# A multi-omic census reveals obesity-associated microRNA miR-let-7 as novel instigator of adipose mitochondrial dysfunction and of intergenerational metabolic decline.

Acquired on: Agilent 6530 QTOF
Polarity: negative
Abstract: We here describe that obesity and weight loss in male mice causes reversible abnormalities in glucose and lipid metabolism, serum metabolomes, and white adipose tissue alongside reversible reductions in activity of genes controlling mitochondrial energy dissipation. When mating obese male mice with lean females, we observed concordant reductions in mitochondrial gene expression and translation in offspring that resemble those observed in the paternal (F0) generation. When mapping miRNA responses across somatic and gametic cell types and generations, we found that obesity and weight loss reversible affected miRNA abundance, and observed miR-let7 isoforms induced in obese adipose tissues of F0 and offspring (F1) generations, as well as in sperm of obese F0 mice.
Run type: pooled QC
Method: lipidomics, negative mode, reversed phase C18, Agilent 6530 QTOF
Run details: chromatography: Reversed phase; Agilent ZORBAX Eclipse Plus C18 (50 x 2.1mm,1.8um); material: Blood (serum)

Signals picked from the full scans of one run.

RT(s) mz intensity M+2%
630 949.006 1.2e3 -
631 225.020 1.9e3 -
631 961.033 1.1e3 -
631 531.004 2.1e3 -
631 160.060 1.3e3 -
631 826.997 1.1e3 -
631 848.984 1.1e3 -
632 1036.999 1.4e3 -
632 403.120 1.3e3 -
633 745.009 1.3e3 -
633 547.022 1.2e3 -
633 489.280 1.2e3 -
633 422.994 1.1e3 -
633 447.020 2.0e3 -
633 225.996 1.4e3 -
633 663.024 1.3e3 -
633 511.016 1.3e3 -
633 181.069 1.2e3 -
633 961.048 1.1e3 -
634 605.008 1.5e3 -
634 227.200 1.2e3 -
634 396.987 1.2e3 -
635 454.117 1.3e3 -
635 309.175 1.9e3 -
635 240.094 1.4e3 -
635 238.997 1.4e3 -
635 403.116 1.3e3 -
635 134.047 1.2e3 -
636 472.010 1.1e3 -
636 704.006 1.1e3 -
636 155.001 3.2e3 -
636 622.004 1.2e3 -
636 102.934 1.1e3 -
637 520.964 1.9e3 -
637 1037.012 1.5e3 -
637 363.248 1.2e3 -
637 217.121 2.6e3 -
637 288.013 2.1e3 -
637 523.001 1.9e3 -
637 202.031 1.5e3 -
637 159.109 1.3e3 -
638 100.998 1.9e3 -
638 381.223 1.1e3 -
638 240.979 1.6e3 -
638 581.030 1.5e3 -
639 308.001 1.2e3 -
639 139.006 1.2e3 -
639 422.997 1.1e3 -
639 447.030 2.9e3 -
639 397.225 1.2e3 -
640 101.003 2.0e3 -
640 358.999 1.9e3 -
640 948.996 1.2e3 -
640 775.612 3.3e3 40
640 203.025 1.4e3 -
640 146.970 1.3e3 -
640 181.068 1.2e3 -
640 822.786 1.2e3 -
640 382.133 1.1e3 -
641 276.992 2.9e3 -
641 113.072 2.6e3 -
641 920.864 1.7e3 -
641 233.030 1.3e3 -
641 839.023 1.1e3 -
641 352.213 1.4e3 -
641 212.100 1.3e3 -
642 447.023 2.6e3 -
642 159.075 2.2e3 -
642 387.197 1.9e3 -
642 605.002 1.6e3 -
642 383.012 1.1e3 -
642 504.131 1.1e3 -
642 946.892 1.3e3 -
642 337.229 1.3e3 -
642 813.008 1.2e3 -
643 471.031 1.4e3 -
643 401.133 1.4e3 -
643 389.028 1.9e3 -
643 611.016 1.3e3 -
643 382.129 1.1e3 -
644 100.998 2.5e3 -
644 777.016 1.4e3 -
644 238.998 1.2e3 -
644 367.004 1.2e3 -
644 423.135 1.1e3 -
645 379.093 1.1e3 -
645 253.034 2.2e3 -
645 961.035 1.2e3 -
646 181.074 1.1e3 -
646 440.999 2.1e3 -
646 340.126 1.3e3 -
646 643.218 1.2e3 -
647 983.005 2.0e3 -
647 745.001 1.2e3 -
647 656.890 1.1e3 -
647 301.008 1.6e3 -
647 693.014 1.1e3 -
648 217.122 2.5e3 -
648 365.027 2.0e3 -
648 1037.011 1.4e3 -
648 464.137 1.3e3 -
648 212.097 1.3e3 -
649 277.183 2.3e3 -
649 150.999 1.2e3 -
649 192.960 1.2e3 -
649 340.122 1.4e3 -
649 486.991 1.1e3 -
650 159.076 2.4e3 -
650 253.030 2.0e3 -
650 724.996 1.7e3 -
650 337.228 1.3e3 -
650 657.018 1.1e3 -
650 269.245 1.1e3 -
651 202.030 1.3e3 -
651 814.991 1.1e3 -
652 113.072 2.9e3 -
652 269.089 3.2e3 -
652 955.029 1.7e3 -
652 469.202 1.6e3 -
652 915.010 1.4e3 -
652 511.021 1.2e3 -
652 965.991 1.1e3 -
653 604.997 1.5e3 -
653 732.993 1.2e3 -
653 155.001 3.1e3 -
653 505.000 2.2e3 -
653 581.032 1.5e3 -
654 447.025 2.4e3 -
654 155.028 1.6e3 -
654 130.944 1.5e3 -
654 482.150 1.5e3 -
654 669.005 2.5e3 -
654 449.001 2.0e3 -
654 1037.019 1.3e3 -
655 358.996 2.2e3 -
655 472.005 1.5e3 -
655 643.000 1.4e3 -
655 381.228 1.3e3 -
655 282.975 1.6e3 -
655 401.134 1.2e3 -
655 551.217 1.1e3 -
656 806.995 1.6e3 -
656 352.216 1.2e3 -
656 663.016 1.2e3 -
656 663.032 1.3e3 -
656 161.045 1.1e3 -
656 469.271 1.1e3 -
657 529.023 1.4e3 -
657 240.977 1.4e3 -
657 269.247 1.2e3 -
657 170.008 1.1e3 -
657 225.021 2.2e3 -
657 297.083 1.8e3 -
657 961.020 1.4e3 -
657 352.211 1.3e3 -
658 321.001 3.0e3 -
658 383.012 1.4e3 -
659 155.005 2.9e3 -
659 356.966 1.6e3 -
659 238.997 1.4e3 -
659 226.980 1.2e3 -
659 554.010 1.1e3 -
659 389.030 2.1e3 -
659 220.998 1.8e3 -
659 745.005 1.2e3 -
660 101.000 2.0e3 -
660 359.000 1.7e3 -
660 102.933 1.3e3 -
660 499.036 1.8e3 -
660 421.160 1.7e3 -
660 472.009 1.2e3 -
660 160.059 1.2e3 -
660 382.130 1.2e3 -
660 464.134 1.1e3 -
661 401.133 1.2e3 -
661 366.991 1.2e3 -
661 403.120 1.2e3 -
662 547.021 1.3e3 -
662 663.031 1.3e3 -
663 948.965 1.6e3 -
663 396.984 1.3e3 -
663 454.119 1.2e3 -
663 225.996 1.3e3 -
664 299.144 1.6e3 -
664 766.982 1.4e3 -
664 303.000 1.3e3 -
664 192.958 1.3e3 -
664 171.097 1.2e3 -
664 629.016 1.2e3 -
665 447.027 2.5e3 -
665 212.100 1.3e3 -
665 463.180 1.1e3 -
665 217.121 2.5e3 -
665 449.004 2.0e3 -
665 695.008 2.0e3 -
665 687.002 1.5e3 -
665 915.012 1.3e3 -
666 297.082 1.9e3 -
666 219.004 1.2e3 -
666 146.971 1.1e3 -
667 447.020 2.1e3 -
667 139.005 1.4e3 -
667 221.002 1.3e3 -
667 635.029 1.3e3 -
667 155.005 3.1e3 -
667 469.203 1.7e3 -
668 253.032 2.0e3 -
668 1053.895 1.3e3 -
668 520.967 2.3e3 -
669 447.028 2.4e3 -
669 195.083 1.3e3 -
669 629.012 1.1e3 -
669 376.101 2.7e3 -
669 465.015 1.4e3 -
669 294.181 1.3e3 -
669 274.963 1.3e3 -
669 378.098 1.3e3 -
669 478.986 1.2e3 -
669 745.012 1.2e3 -
669 711.013 1.1e3 -
669 732.995 1.1e3 -
670 203.029 1.9e3 -
670 474.402 1.4e3 -
670 854.998 1.2e3 -
670 160.059 1.2e3 -
670 379.089 1.1e3 -
670 157.084 1.1e3 -
670 299.190 1.1e3 -
670 309.174 3.0e3 -
670 353.203 2.5e3 -
670 421.156 2.5e3 -
670 383.173 2.2e3 -
670 489.285 1.5e3 -
670 381.227 1.4e3 -
670 310.179 1.2e3 -
670 930.978 1.1e3 -
671 337.229 2.4e3 -
671 806.995 1.5e3 -
671 441.257 1.3e3 -
671 292.203 1.1e3 -
671 155.028 1.7e3 -
671 363.250 1.6e3 -
671 581.390 1.2e3 -
672 319.230 2.4e3 -
672 580.394 2.0e3 -
672 241.217 1.6e3 -
672 261.136 1.3e3 -
672 297.148 1.2e3 -
672 202.066 1.2e3 -
672 401.138 1.2e3 -
672 227.201 1.8e3 -
672 611.011 1.5e3 -
672 381.370 1.4e3 -
673 238.998 1.8e3 -
673 269.245 1.6e3 -
673 403.120 1.4e3 -
673 297.242 1.2e3 -
673 520.960 2.1e3 -
673 139.010 1.2e3 -
674 203.032 2.0e3 -
674 423.140 1.7e3 -
674 359.185 1.2e3 -
674 635.032 1.3e3 -
674 195.083 1.3e3 -
675 311.168 2.9e3 -
675 325.184 2.5e3 -
675 202.032 1.4e3 -
675 813.013 1.4e3 -
675 102.933 1.1e3 -
675 339.197 1.8e3 -
675 203.029 1.8e3 -
675 181.070 1.7e3 -
675 441.253 1.3e3 -
675 234.977 1.3e3 -
676 101.018 1.8e3 -
676 288.013 2.6e3 -
676 179.058 1.8e3 -
676 340.125 1.4e3 -
676 776.614 1.4e3 -
676 827.003 1.2e3 -
677 159.076 2.6e3 -
677 449.004 1.8e3 -
677 352.212 1.8e3 -
677 375.178 1.7e3 -
677 299.148 1.4e3 -
677 581.395 1.1e3 -
677 387.201 2.4e3 -
677 269.247 1.6e3 -
677 397.226 1.6e3 -
677 419.237 1.2e3 -
678 693.009 1.3e3 -
678 297.150 1.3e3 -
678 365.263 1.2e3 -
678 155.001 3.0e3 -
678 282.251 2.4e3 -
678 217.121 2.4e3 -
678 373.201 1.3e3 -
679 365.029 2.5e3 -
679 171.097 1.3e3 -
679 367.357 1.6e3 -
680 531.467 1.8e3 -
680 284.267 1.5e3 -
680 307.999 1.5e3 -
680 139.006 1.3e3 -
680 1012.979 1.2e3 -
681 383.013 1.3e3 -
681 396.986 1.1e3 -
681 339.200 1.6e3 -
681 560.992 1.6e3 -
681 169.062 1.1e3 -
682 253.034 1.9e3 -
682 297.241 1.1e3 -
682 217.122 2.3e3 -
682 529.017 1.6e3 -
682 203.101 1.1e3 -
683 389.290 2.0e3 -
683 464.135 1.1e3 -
683 138.021 1.2e3 -
684 449.009 1.8e3 -
684 717.030 1.4e3 -
684 732.988 1.3e3 -
685 113.071 2.7e3 -
685 865.020 1.3e3 -
685 656.886 1.2e3 -
685 657.019 1.1e3 -
685 307.028 2.1e3 -
685 449.003 1.6e3 -
686 156.028 1.2e3 -
686 159.077 2.8e3 -
686 751.007 2.5e3 -
686 219.005 1.4e3 -
686 146.969 1.1e3 -
687 447.023 2.6e3 -
687 373.203 1.1e3 -
688 982.999 1.9e3 -
688 520.958 1.8e3 -
688 745.012 1.3e3 -
688 285.030 1.2e3 -
688 605.002 1.6e3 -
688 101.018 1.6e3 -
688 489.289 1.3e3 -
688 693.008 1.1e3 -
688 379.084 1.1e3 -
689 381.224 1.4e3 -
689 195.083 1.2e3 -
689 356.965 1.8e3 -
689 308.002 1.5e3 -
689 382.132 1.4e3 -
689 629.018 1.2e3 -
690 469.201 1.9e3 -
690 472.008 1.5e3 -
690 487.304 1.5e3 -
690 239.000 1.4e3 -
690 174.003 1.3e3 -
690 225.025 2.0e3 -
690 401.135 1.2e3 -
691 219.008 1.6e3 -
691 792.859 1.4e3 -
691 551.212 1.3e3 -
691 192.959 1.2e3 -
691 325.182 2.1e3 -
691 449.008 2.0e3 -
691 423.137 1.4e3 -
692 948.990 1.1e3 -
692 827.009 1.1e3 -
692 635.035 1.5e3 -
692 171.133 1.1e3 -
693 553.031 1.8e3 -
693 282.250 1.6e3 -
693 139.009 1.4e3 -
693 294.178 1.3e3 -
693 711.014 1.2e3 -
693 478.990 1.7e3 -
694 440.999 1.6e3 -
694 363.248 1.4e3 -
694 423.130 1.4e3 -
694 958.972 1.3e3 -
694 169.060 1.3e3 -
694 150.999 1.3e3 -
694 160.057 1.2e3 -
694 297.083 1.5e3 -
694 160.061 1.1e3 -
695 202.034 1.3e3 -
695 827.013 1.2e3 -
695 489.290 1.2e3 -
695 529.014 1.7e3 -
695 381.231 1.3e3 -
695 826.998 1.2e3 -
696 560.992 1.9e3 -
696 961.045 1.6e3 -
696 949.007 1.4e3 -
696 212.101 1.1e3 -
696 629.017 1.4e3 -
697 288.012 2.9e3 -
697 271.089 1.2e3 -
697 1100.996 1.1e3 -
698 225.023 2.1e3 -
698 337.229 1.5e3 -
698 381.224 1.2e3 -
698 469.264 1.2e3 -
